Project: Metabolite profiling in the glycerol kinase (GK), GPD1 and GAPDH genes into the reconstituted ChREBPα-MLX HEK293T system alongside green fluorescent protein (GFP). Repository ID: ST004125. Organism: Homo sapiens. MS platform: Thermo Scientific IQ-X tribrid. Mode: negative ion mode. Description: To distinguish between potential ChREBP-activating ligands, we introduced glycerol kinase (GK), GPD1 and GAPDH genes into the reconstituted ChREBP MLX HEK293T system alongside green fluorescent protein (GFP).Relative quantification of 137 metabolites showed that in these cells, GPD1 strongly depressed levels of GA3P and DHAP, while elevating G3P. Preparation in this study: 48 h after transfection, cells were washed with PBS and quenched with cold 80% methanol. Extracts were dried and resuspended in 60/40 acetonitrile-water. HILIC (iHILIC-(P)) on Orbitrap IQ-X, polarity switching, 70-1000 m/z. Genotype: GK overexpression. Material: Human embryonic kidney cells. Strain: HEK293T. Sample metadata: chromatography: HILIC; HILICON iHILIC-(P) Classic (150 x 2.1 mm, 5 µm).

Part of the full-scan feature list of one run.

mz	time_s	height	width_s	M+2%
130.087	452	3.0e5	43	-
76.519	452	2.8e5	7	-
403.148	452	2.2e5	6	-
344.032	452	2.2e5	10	8
113.036	455	2.8e5	7	-
231.062	456	1.8e6	7	1
131.046	456	1.2e6	10	-
146.046	458	4.9e7	9	1
145.062	458	2.4e7	9	1
128.035	458	8.5e6	9	-
102.056	458	4.5e6	7	-
127.051	458	3.2e6	10	-
96.970	458	5.2e5	7	-
109.041	458	3.8e5	7	-
98.025	458	2.1e5	15	-
261.073	459	3.3e6	9	1
302.099	459	5.1e5	7	-
243.062	459	2.6e5	7	-
89.024	461	4.7e6	7	-
192.033	461	4.1e5	7	-
120.012	461	2.3e5	7	-
88.040	462	1.1e6	9	-
145.014	462	2.7e5	6	-
662.101	464	1.6e6	9	6
540.053	464	1.4e6	9	4
147.030	464	2.7e5	11	-
174.040	468	3.5e7	9	1
88.040	468	5.1e6	4	-
156.030	468	8.1e5	9	-
115.004	468	6.7e5	6	-
121.041	468	6.6e5	11	-
132.030	470	2.8e6	6	1
114.020	470	2.4e6	8	-
130.051	470	2.2e6	9	-
74.025	470	1.1e6	6	1
102.056	470	1.0e6	8	-
89.024	471	1.5e6	8	-
74.025	473	1.5e6	6	-
88.040	473	1.4e6	6	1
104.035	473	4.5e5	9	-
273.038	474	7.1e5	8	2
382.550	476	3.1e5	8	-
112.040	477	4.3e6	9	-
194.013	477	9.4e5	8	4
190.018	477	7.3e5	9	4
175.025	477	3.1e5	6	-
78.959	477	2.8e5	5	-
154.027	477	2.7e5	9	-
87.009	477	2.7e5	6	-
96.970	482	6.4e6	6	-
214.048	482	2.8e6	9	1
182.059	482	1.4e6	11	1
244.059	482	1.1e6	11	-
168.043	482	7.1e5	9	1
280.036	482	6.2e5	8	2
122.985	482	4.8e5	8	-
225.064	482	2.5e5	9	-
95.962	482	2.5e5	9	-
548.191	482	2.5e5	6	4
78.959	485	2.3e6	6	-
362.031	485	4.1e5	6	3
103.004	485	2.1e5	8	-
171.006	487	1.0e7	8	1
117.019	487	7.8e5	8	-
354.072	487	4.1e5	8	2
343.020	488	2.4e6	6	2
147.030	491	1.1e6	6	1
129.019	491	3.0e5	6	-
101.024	494	1.7e6	8	1
145.014	496	6.2e6	8	1
167.002	496	7.2e5	6	-
258.038	496	4.8e5	6	-
315.012	496	2.7e5	6	-
89.024	497	6.1e6	12	1
101.024	497	4.3e6	7	-
168.991	497	3.2e6	7	1
338.989	497	2.4e6	6	2
94.981	497	9.7e5	12	3
114.056	497	8.9e5	15	-
74.025	497	6.7e5	10	-
112.052	497	5.6e5	7	-
118.051	497	5.2e5	15	-
76.970	497	2.6e5	6	-
112.986	497	2.4e5	15	-
606.073	499	2.5e7	7	5
302.533	499	4.0e6	7	-
628.055	499	1.0e6	6	-
232.010	499	3.3e5	4	-
644.029	499	3.0e5	6	13
111.020	499	2.1e5	7	-
78.959	500	7.1e6	9	-
88.040	500	1.3e6	13	-
202.072	500	2.3e5	12	-
112.052	502	6.2e5	4	-
817.109	502	2.2e5	9	9
210.028	503	7.2e6	9	1
421.064	503	1.8e6	7	2
192.018	503	1.5e6	9	1
88.040	503	1.2e6	9	-
632.099	503	5.9e5	6	3
